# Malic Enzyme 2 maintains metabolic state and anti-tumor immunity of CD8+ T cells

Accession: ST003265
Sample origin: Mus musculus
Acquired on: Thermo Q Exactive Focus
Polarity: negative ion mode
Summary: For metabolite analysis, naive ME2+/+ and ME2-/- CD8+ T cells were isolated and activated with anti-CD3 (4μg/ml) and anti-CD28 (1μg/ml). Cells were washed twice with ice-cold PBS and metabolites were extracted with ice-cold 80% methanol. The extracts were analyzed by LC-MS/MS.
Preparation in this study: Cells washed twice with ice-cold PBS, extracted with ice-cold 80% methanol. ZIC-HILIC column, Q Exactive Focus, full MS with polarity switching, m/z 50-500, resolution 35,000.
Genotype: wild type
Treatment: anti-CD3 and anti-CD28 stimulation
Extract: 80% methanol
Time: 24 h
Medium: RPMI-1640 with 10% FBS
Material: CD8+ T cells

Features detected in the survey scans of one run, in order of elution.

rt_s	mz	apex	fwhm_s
1516	171.067	1.6e5	13
1517	176.984	1.3e6	13
1517	396.349	1.4e5	11
1517	162.983	1.3e5	36
1518	114.936	1.5e6	3
1518	96.978	8.3e5	6
1519	120.020	5.5e5	23
1519	269.213	2.7e5	22
1521	106.041	2.3e6	4
1521	120.017	8.1e5	26
1522	176.984	1.3e6	6
1523	116.935	1.1e6	10
1524	174.955	9.6e5	8
1524	299.202	1.3e5	25
1524	178.984	1.3e6	7
1525	141.019	1.6e5	7
1527	173.958	1.7e6	6
1527	225.186	1.4e5	26
1528	279.922	2.6e5	8
1528	295.228	1.8e5	22
1528	398.125	1.6e5	33
1528	593.132	1.6e5	8
1529	109.041	5.3e5	9
1529	91.030	4.8e5	9
1529	213.186	3.4e5	38
1529	221.155	1.4e5	16
1530	265.148	1.9e6	12
1530	120.020	6.2e5	10
1530	78.959	3.0e5	17
1530	258.958	2.8e5	32
1530	293.213	1.5e5	23
1531	178.984	1.5e6	5
1531	321.221	8.3e5	16
1531	73.030	8.0e5	44
1531	297.244	5.8e5	10
1531	278.944	2.1e5	42
1531	239.202	1.4e5	25
1532	83.036	1.6e5	34
1532	469.091	1.3e5	17
1533	116.929	2.6e5	22
1533	301.218	1.8e5	24
1533	180.038	1.3e5	43
1534	106.041	1.7e6	5
1534	275.169	3.4e5	15
1534	246.964	1.3e5	7
1535	353.201	6.8e5	13
1535	299.260	4.8e5	14
1535	277.218	3.8e5	15
1535	235.122	1.8e5	20
1535	180.042	1.5e5	15
1535	116.935	1.3e6	26
1535	297.154	9.1e5	13
1535	365.268	4.2e5	12
1535	271.228	2.7e5	27
1535	254.221	2.5e5	11
1535	349.243	1.8e5	16
1535	337.312	1.5e5	16
1536	180.981	1.4e5	43
1537	194.940	7.7e5	36
1537	309.175	7.4e5	15
1537	337.237	5.7e5	8
1537	485.280	2.7e5	6
1537	248.987	2.3e5	16
1537	425.259	2.2e5	8
1537	273.093	2.0e5	10
1537	421.300	1.9e5	7
1537	375.258	1.7e5	5
1537	289.088	1.6e5	7
1537	305.180	1.4e5	8
1537	297.281	1.4e5	14
1538	241.218	1.8e6	15
1538	178.984	1.3e6	7
1538	269.249	1.3e6	9
1538	253.218	1.1e6	12
1538	337.206	1.1e6	9
1538	473.284	7.6e5	9
1538	321.211	7.3e5	8
1538	379.253	6.6e5	10
1538	351.222	6.2e5	7
1538	397.228	5.3e5	11
1538	441.254	3.0e5	14
1538	335.052	2.4e5	8
1538	674.185	1.5e5	33
1539	293.180	2.0e6	8
1539	303.201	8.8e5	8
1539	381.233	4.2e5	8
1539	332.885	2.7e5	10
1539	267.234	2.4e5	11
1539	123.902	2.3e5	8
1539	425.124	2.1e5	36
1540	173.958	2.0e6	20
1540	281.057	4.5e5	12
1540	338.965	3.5e5	39
1540	254.907	3.4e5	14
1540	78.959	2.7e5	10
1540	292.946	1.5e5	9
1540	185.119	1.3e5	16
1541	370.870	1.0e6	7
1541	96.978	9.6e5	23
1541	358.976	4.7e5	6
1541	174.947	3.1e5	7
1541	356.921	2.7e5	8
1541	314.874	2.6e5	10
1541	268.998	2.4e5	8
1541	280.998	2.2e5	24
1541	336.936	2.1e5	14
1541	172.963	1.5e5	7
1541	380.958	1.4e5	9
1542	178.984	1.5e6	5
1542	299.009	4.1e5	45
1542	294.889	3.5e5	6
1542	222.035	3.4e5	7
1543	416.888	2.4e5	7
1543	215.104	1.9e5	25
1543	632.174	1.9e5	35
1543	121.021	1.6e5	19
1543	398.932	1.4e5	17
1545	194.940	7.9e5	11
1545	114.937	2.4e6	4
1545	178.984	1.4e6	12
1545	201.020	1.1e6	35
1547	180.992	3.4e5	7
1548	106.041	1.3e6	4
1548	96.978	7.0e5	13
1548	134.973	6.8e5	36
1551	114.937	2.4e6	6
1551	73.030	7.3e5	6
1554	146.966	1.1e6	5
1555	134.973	7.3e5	5
1557	180.992	4.5e5	10
1558	134.973	7.2e5	4
